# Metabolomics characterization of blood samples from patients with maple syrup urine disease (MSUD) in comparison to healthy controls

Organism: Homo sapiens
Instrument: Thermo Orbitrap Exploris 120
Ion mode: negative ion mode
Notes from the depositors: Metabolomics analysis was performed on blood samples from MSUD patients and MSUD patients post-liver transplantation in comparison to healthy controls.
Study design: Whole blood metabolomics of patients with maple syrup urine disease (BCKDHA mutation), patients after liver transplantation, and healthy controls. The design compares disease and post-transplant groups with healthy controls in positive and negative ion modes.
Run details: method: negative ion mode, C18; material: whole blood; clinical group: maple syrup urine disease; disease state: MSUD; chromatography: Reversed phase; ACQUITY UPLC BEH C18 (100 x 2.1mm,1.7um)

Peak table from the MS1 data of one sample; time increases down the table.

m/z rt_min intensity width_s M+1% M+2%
382.2451 2.29 5.9e4 3 - -
237.9503 2.29 5.6e4 5 - -
635.4527 2.29 5.0e4 4 - -
507.0305 2.29 4.6e4 1 - -
769.2475 2.29 2.7e5 4 - -
415.3221 2.29 1.1e5 2 - -
496.2682 2.29 1.0e5 4 - -
381.2470 2.29 9.8e4 5 - -
123.0187 2.29 5.5e4 4 - -
439.3430 2.30 1.7e5 4 33 -
347.2261 2.30 8.5e4 2 - -
830.4959 2.30 7.4e4 10 55 -
157.0870 2.30 6.5e4 18 - -
388.2528 2.30 5.8e4 4 - -
408.2788 2.30 4.8e4 2 - -
174.0242 2.30 4.5e4 2 - -
119.0329 2.30 1.9e5 25 - -
856.5984 2.30 7.6e4 11 - -
419.2065 2.30 5.8e4 3 - -
404.1046 2.30 4.4e4 2 - -
378.2415 2.31 5.1e5 8 - -
788.5447 2.31 3.5e5 6 49 14
854.5917 2.31 3.3e5 12 - -
522.2839 2.31 3.2e5 5 30 -
791.5191 2.31 4.6e4 2 - -
604.3624 2.31 2.3e5 2 44 -
353.2156 2.31 2.3e5 4 28 -
381.2317 2.31 1.9e5 3 - -
435.2956 2.31 1.8e5 12 - -
419.3168 2.31 1.1e5 6 - -
265.2173 2.31 9.7e4 3 - -
509.2887 2.31 8.3e4 2 - -
590.3466 2.31 7.6e4 4 - -
804.6111 2.31 5.4e4 2 - -
233.0432 2.31 4.6e4 2 - -
80.9168 2.32 7.5e5 2 - -
394.2631 2.32 3.3e5 21 - -
502.2942 2.32 1.7e5 3 - -
492.3623 2.32 6.6e4 10 - -
361.2576 2.32 4.5e4 2 - -
774.5273 2.32 1.1e5 6 56 -
285.2435 2.32 1.0e5 6 - -
515.1887 2.32 6.4e4 3 - -
129.9758 2.32 4.8e4 4 - -
452.2860 2.32 4.8e4 2 - -
489.3234 2.32 4.6e4 10 - -
311.9815 2.32 4.4e4 8 - -
415.2636 2.32 3.6e5 3 24 -
478.2592 2.32 2.0e5 3 30 -
421.2800 2.32 9.3e4 11 - -
719.5343 2.32 7.6e4 4 - -
489.2775 2.33 3.2e5 3 34 -
431.2263 2.33 1.1e5 4 - -
367.2441 2.33 9.3e4 9 - -
269.2487 2.33 5.2e4 4 - -
512.4039 2.33 5.0e4 6 - -
425.2581 2.33 1.3e5 2 - -
871.5818 2.33 9.4e4 8 - -
460.2837 2.33 7.8e4 4 - -
631.4736 2.33 7.7e4 2 60 -
185.1183 2.33 6.5e4 10 - -
816.5704 2.33 6.4e4 6 - -
309.2050 2.33 6.4e4 1 - -
128.9604 2.33 6.0e4 12 - -
451.2405 2.33 5.8e4 3 - -
482.1697 2.33 5.4e4 2 - -
635.5079 2.34 3.7e5 3 62 -
75.8085 2.34 3.3e5 3 - -
371.2203 2.34 2.7e5 3 28 -
407.2648 2.34 2.0e5 3 - -
403.1581 2.34 1.8e5 2 39 -
939.5309 2.34 1.7e5 1 64 -
321.2106 2.34 1.7e5 3 - -
441.2794 2.34 1.5e5 3 - -
412.3434 2.34 1.5e5 4 - -
339.2096 2.34 1.3e5 1 - -
401.2100 2.34 1.2e5 2 - -
479.1951 2.34 1.2e5 3 - -
480.1926 2.34 1.0e5 2 - -
504.2749 2.34 1.0e5 3 - -
629.4557 2.34 8.8e4 2 - -
75.8078 2.34 7.3e4 4 - -
387.1943 2.34 5.8e4 2 - -
67.4973 2.34 5.3e4 1 - -
385.2361 2.34 6.5e5 3 24 -
358.2418 2.34 3.9e5 5 - -
339.2328 2.34 3.7e5 3 36 -
388.2106 2.34 3.7e5 3 24 -
423.2730 2.34 2.2e5 3 30 -
649.5234 2.34 2.0e5 3 43 -
353.3062 2.34 2.0e5 4 23 -
435.2517 2.34 1.0e5 4 - -
365.2505 2.34 9.1e4 4 - -
422.2765 2.34 8.8e4 4 - -
433.3323 2.34 8.4e4 6 - -
749.5954 2.34 8.2e4 2 - -
76.0593 2.34 6.6e4 3 - -
293.1396 2.34 6.2e4 9 - -
707.5472 2.34 6.1e4 2 - -
792.5545 2.34 5.9e4 9 - -
